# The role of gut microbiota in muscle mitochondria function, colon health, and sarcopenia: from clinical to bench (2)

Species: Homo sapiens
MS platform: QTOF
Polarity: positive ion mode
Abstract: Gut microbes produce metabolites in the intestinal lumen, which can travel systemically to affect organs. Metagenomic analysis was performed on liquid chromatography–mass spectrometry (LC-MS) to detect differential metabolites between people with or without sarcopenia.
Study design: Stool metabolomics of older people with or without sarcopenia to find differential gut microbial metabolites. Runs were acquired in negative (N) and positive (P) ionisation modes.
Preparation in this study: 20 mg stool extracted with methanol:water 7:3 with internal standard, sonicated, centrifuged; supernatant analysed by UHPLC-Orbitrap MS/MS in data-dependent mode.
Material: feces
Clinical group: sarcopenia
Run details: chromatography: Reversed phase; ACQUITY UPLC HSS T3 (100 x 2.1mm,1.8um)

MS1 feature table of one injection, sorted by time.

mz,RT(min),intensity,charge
359.326,5.77,4.6e2,-
251.163,5.77,3.5e2,-
127.076,5.77,3.0e2,-
361.285,5.78,1.1e3,-
393.223,5.79,3.3e2,-
207.138,5.79,2.3e2,-
244.191,5.80,1.8e3,-
227.164,5.80,8.7e2,-
436.223,5.81,3.3e2,-
637.321,5.82,4.5e2,-
221.153,5.82,3.9e2,-
545.179,5.82,1.9e3,1
256.964,5.82,1.6e3,-
265.179,5.82,1.2e3,-
341.193,5.82,3.7e2,-
381.310,5.83,4.2e2,-
255.159,5.83,2.6e2,-
382.154,5.84,1.7e3,-
338.967,5.84,7.0e2,-
451.267,5.85,1.0e3,-
275.175,5.85,6.3e2,-
420.228,5.85,3.7e2,-
378.248,5.85,3.6e2,-
113.060,5.85,3.4e2,-
253.142,5.85,2.8e2,-
193.121,5.86,3.7e2,-
207.159,5.86,3.2e2,-
155.107,5.87,3.4e2,-
348.274,5.87,8.8e2,-
127.076,5.87,2.9e2,-
353.230,5.88,1.6e3,1
240.987,5.88,3.3e2,-
300.217,5.89,5.0e2,-
455.297,5.89,3.3e2,-
529.890,5.89,3.1e2,-
253.179,5.90,3.2e2,-
207.137,5.90,2.4e2,-
477.244,5.92,3.2e2,-
209.153,5.92,7.0e2,-
318.227,5.92,5.7e2,-
